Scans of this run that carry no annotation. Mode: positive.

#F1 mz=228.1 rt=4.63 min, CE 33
#mass | rel. int. [%]
210.1 | 100
211.2 | 4

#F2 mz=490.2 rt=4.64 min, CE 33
#mass | rel. int. [%]
473.2 | 100

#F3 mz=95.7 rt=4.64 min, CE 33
#mass | rel. int. [%]
94.9 | 44
95.9 | 100

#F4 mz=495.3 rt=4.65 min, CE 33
#mass | rel. int. [%]
327.4 | 34
328.4 | 9
344.6 | 9
345.3 | 11
346.3 | 13
361.4 | 12
395.5 | 10
397.4 | 10
420.4 | 27
421.3 | 22
431.4 | 8
437.2 | 8
448.3 | 32
449.4 | 46
450.8 | 16
451.5 | 14
452.5 | 15
462.7 | 19
463.6 | 18
475.2 | 21
476.8 | 62
477.6 | 100

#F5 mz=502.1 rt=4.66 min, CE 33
#mass | rel. int. [%]
173.2 | 5
199.2 | 5
203.4 | 6
213.2 | 7
227.3 | 5
229.2 | 5
259.3 | 14
269.2 | 89
287.3 | 100
305.3 | 6
413.4 | 6
431.4 | 20
449.3 | 50
484.3 | 21

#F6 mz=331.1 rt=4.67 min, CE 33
#mass | rel. int. [%]
122.2 | 7
133.9 | 6
135.0 | 6
164.1 | 6
194.1 | 6
239.2 | 5
256.2 | 5
257.3 | 48
260.2 | 6
263.1 | 8
265.3 | 6
266.2 | 5
284.3 | 8
285.3 | 15
287.3 | 8
295.3 | 16
298.2 | 17
299.0 | 8
300.2 | 6
312.2 | 51
313.2 | 100
314.2 | 93

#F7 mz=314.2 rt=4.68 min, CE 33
#mass | rel. int. [%]
133.1 | 6
134.1 | 40
135.0 | 46
192.0 | 100
193.1 | 39
282.2 | 4

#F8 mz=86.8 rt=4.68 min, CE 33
#mass | rel. int. [%]
68.9 | 1
86.9 | 100

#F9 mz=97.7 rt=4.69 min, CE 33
#mass | rel. int. [%]
54.9 | 3
68.9 | 3
97.9 | 100

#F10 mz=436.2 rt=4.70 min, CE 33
#mass | rel. int. [%]
401.4 | 100
419.0 | 21

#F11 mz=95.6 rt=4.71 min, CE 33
#mass | rel. int. [%]
94.9 | 47
95.8 | 100

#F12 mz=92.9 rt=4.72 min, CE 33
#mass | rel. int. [%]
60.9 | 4
65.1 | 1
74.9 | 1
92.9 | 100

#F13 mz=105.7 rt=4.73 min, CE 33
#mass | rel. int. [%]
59.9 | 3
73.0 | 2
73.9 | 1
77.1 | 2
86.9 | 1
87.9 | 7
88.9 | 2
106.0 | 100

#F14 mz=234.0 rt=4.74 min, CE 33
#mass | rel. int. [%]
217.0 | 100

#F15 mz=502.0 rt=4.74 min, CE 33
#mass | rel. int. [%]
229.1 | 6
259.3 | 5
269.3 | 38
287.2 | 100
305.2 | 25
431.3 | 6
449.4 | 13
467.3 | 6
483.1 | 6
484.2 | 7

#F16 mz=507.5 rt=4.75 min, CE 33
#mass | rel. int. [%]
203.1 | 15
309.3 | 8
327.3 | 100
328.4 | 21
329.4 | 34
330.5 | 5
460.4 | 16
461.4 | 12
489.4 | 17
490.4 | 4

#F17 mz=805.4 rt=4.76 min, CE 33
#mass | rel. int. [%]
611.4 | 74
643.3 | 98
772.6 | 8
773.5 | 100

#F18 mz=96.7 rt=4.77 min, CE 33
#mass | rel. int. [%]
95.8 | 77
96.9 | 100

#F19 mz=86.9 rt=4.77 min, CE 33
#mass | rel. int. [%]
85.8 | 71
86.9 | 100

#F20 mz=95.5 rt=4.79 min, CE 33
#mass | rel. int. [%]
94.9 | 48
95.9 | 100

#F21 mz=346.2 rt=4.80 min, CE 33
#mass | rel. int. [%]
155.0 | 30
173.0 | 100
212.9 | 17
275.3 | 46
293.2 | 69
311.1 | 53
328.3 | 5

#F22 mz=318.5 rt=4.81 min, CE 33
#mass | rel. int. [%]
256.3 | 100
257.3 | 17
300.5 | 11

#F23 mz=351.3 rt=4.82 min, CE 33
#mass | rel. int. [%]
235.1 | 36
236.2 | 5
253.1 | 11
281.2 | 56
282.3 | 9
315.3 | 7
333.2 | 100
334.2 | 14

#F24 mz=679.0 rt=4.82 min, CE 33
#mass | rel. int. [%]
315.3 | 4
333.4 | 12
351.3 | 100
643.5 | 4
659.6 | 5
660.9 | 4
661.6 | 15

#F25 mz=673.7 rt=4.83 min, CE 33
#mass | rel. int. [%]
347.4 | 34
349.5 | 18
351.2 | 16
365.1 | 16
413.0 | 16
494.6 | 27
501.4 | 25
511.0 | 20
511.6 | 64
512.3 | 19
523.6 | 20
524.6 | 17
527.3 | 100
528.5 | 20
615.5 | 22
638.6 | 16
640.5 | 31
641.6 | 69
643.1 | 27
654.6 | 32
655.2 | 66
656.3 | 37

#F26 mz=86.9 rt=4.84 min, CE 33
#mass | rel. int. [%]
69.0 | 1
87.0 | 100

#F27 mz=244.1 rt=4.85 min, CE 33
#mass | rel. int. [%]
226.2 | 100

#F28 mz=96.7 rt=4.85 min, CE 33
#mass | rel. int. [%]
69.0 | 1
96.9 | 100

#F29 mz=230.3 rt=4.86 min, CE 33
#mass | rel. int. [%]
212.2 | 100
213.1 | 22

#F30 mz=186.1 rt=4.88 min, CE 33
#mass | rel. int. [%]
56.9 | 65
70.8 | 100
85.0 | 72
98.9 | 7
110.0 | 9
167.1 | 12
168.1 | 11
169.1 | 19

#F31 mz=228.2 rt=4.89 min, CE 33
#mass | rel. int. [%]
158.9 | 5
175.2 | 58
193.2 | 100
210.1 | 39
211.1 | 84

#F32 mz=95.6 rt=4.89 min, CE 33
#mass | rel. int. [%]
94.9 | 58
95.9 | 100

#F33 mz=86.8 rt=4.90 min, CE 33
#mass | rel. int. [%]
68.0 | 1
69.0 | 1
86.8 | 100

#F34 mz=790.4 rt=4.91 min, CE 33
#mass | rel. int. [%]
603.7 | 5
605.6 | 100

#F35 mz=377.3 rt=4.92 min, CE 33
#mass | rel. int. [%]
219.1 | 9
341.3 | 5
359.3 | 100
360.3 | 17

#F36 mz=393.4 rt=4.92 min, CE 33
#mass | rel. int. [%]
361.4 | 100
362.4 | 19

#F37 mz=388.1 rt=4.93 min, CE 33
#mass | rel. int. [%]
147.2 | 9
269.3 | 18
271.2 | 9
285.4 | 12
286.6 | 12
287.2 | 13
303.2 | 13
307.3 | 10
313.4 | 23
318.9 | 9
329.5 | 12
341.4 | 14
342.4 | 29
351.2 | 24
353.8 | 10
355.2 | 35
356.3 | 15
359.2 | 10
368.5 | 14
369.4 | 76
370.3 | 57
371.3 | 100

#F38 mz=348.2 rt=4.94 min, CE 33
#mass | rel. int. [%]
155.0 | 5
173.0 | 16
195.2 | 17
212.9 | 100
295.3 | 27
313.1 | 16

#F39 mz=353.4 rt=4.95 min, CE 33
#mass | rel. int. [%]
235.1 | 46
236.1 | 4
253.2 | 10
317.3 | 13
325.3 | 17
326.4 | 5
335.4 | 100
336.4 | 16

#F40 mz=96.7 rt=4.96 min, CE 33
#mass | rel. int. [%]
95.9 | 100
96.9 | 45

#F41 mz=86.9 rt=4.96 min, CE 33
#mass | rel. int. [%]
68.8 | 1
86.9 | 100

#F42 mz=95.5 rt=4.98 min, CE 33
#mass | rel. int. [%]
94.9 | 40
95.9 | 100

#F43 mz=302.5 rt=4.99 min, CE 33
#mass | rel. int. [%]
101.8 | 5
106.0 | 8
258.3 | 5
284.4 | 100
285.4 | 20

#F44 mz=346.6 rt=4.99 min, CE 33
#mass | rel. int. [%]
284.4 | 100
285.5 | 16
328.4 | 15
329.2 | 13

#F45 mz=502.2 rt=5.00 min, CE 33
#mass | rel. int. [%]
213.2 | 5
229.2 | 4
269.4 | 27
287.3 | 55
305.3 | 100
431.3 | 5
449.4 | 14
467.5 | 10
483.4 | 7
484.4 | 4

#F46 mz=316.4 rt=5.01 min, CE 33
#mass | rel. int. [%]
106.0 | 100
256.3 | 6
280.3 | 15
298.3 | 75
299.4 | 16

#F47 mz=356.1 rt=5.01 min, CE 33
#mass | rel. int. [%]
161.2 | 6
195.1 | 12
197.1 | 100
303.3 | 16
320.6 | 8
321.4 | 16
337.5 | 24
338.2 | 52

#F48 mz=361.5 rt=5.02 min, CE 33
#mass | rel. int. [%]
219.1 | 100
220.1 | 11
298.4 | 6
315.3 | 5
342.6 | 8
343.3 | 80
344.3 | 20

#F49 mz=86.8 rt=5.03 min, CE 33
#mass | rel. int. [%]
69.0 | 1
86.9 | 100

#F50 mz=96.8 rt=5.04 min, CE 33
#mass | rel. int. [%]
95.8 | 100
97.0 | 51

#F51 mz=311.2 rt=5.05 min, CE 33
#mass | rel. int. [%]
237.2 | 29
255.1 | 43
293.0 | 100

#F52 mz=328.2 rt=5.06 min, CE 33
#mass | rel. int. [%]
192.1 | 7
275.2 | 34
293.1 | 100
309.3 | 8
310.3 | 6
311.2 | 6

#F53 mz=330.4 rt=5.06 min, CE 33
#mass | rel. int. [%]
105.9 | 6
276.3 | 12
286.4 | 6
294.2 | 22
312.4 | 100
313.4 | 24

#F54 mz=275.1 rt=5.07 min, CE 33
#mass | rel. int. [%]
118.9 | 12
133.1 | 18
135.1 | 10
137.0 | 18
145.0 | 16
147.1 | 19
157.0 | 8
159.1 | 26
161.1 | 12
173.1 | 21
183.2 | 11
187.1 | 8
197.2 | 9
199.1 | 9
201.2 | 18
215.3 | 8
217.1 | 21
219.2 | 8
229.0 | 7
239.2 | 40
256.5 | 12
257.2 | 100

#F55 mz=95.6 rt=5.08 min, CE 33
#mass | rel. int. [%]
95.0 | 32
95.8 | 100

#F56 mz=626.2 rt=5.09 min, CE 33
#mass | rel. int. [%]
239.1 | 6
253.2 | 4
340.9 | 15
429.0 | 100
464.2 | 5

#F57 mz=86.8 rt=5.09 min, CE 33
#mass | rel. int. [%]
69.0 | 1
86.9 | 100

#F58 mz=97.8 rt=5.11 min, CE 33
#mass | rel. int. [%]
54.9 | 1
68.8 | 2
98.0 | 100

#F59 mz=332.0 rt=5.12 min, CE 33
#mass | rel. int. [%]
149.0 | 16
314.9 | 100

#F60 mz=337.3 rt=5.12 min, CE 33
#mass | rel. int. [%]
147.2 | 9
179.4 | 8
189.1 | 7
201.2 | 17
210.2 | 6
224.1 | 12
269.1 | 8
276.0 | 9
277.2 | 11
278.5 | 10
287.4 | 13
290.3 | 10
295.2 | 9
301.1 | 14
302.6 | 8
304.7 | 24
305.3 | 10
309.3 | 14
317.7 | 9
318.3 | 42
319.3 | 100
323.0 | 30

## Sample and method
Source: Nicotiana tabacum
Sample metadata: strain: White Burley; material: leaf; method: LC-MS positive ion mode, Thermo LTQ
Study: M-CMV infected Nicotiana tabacum
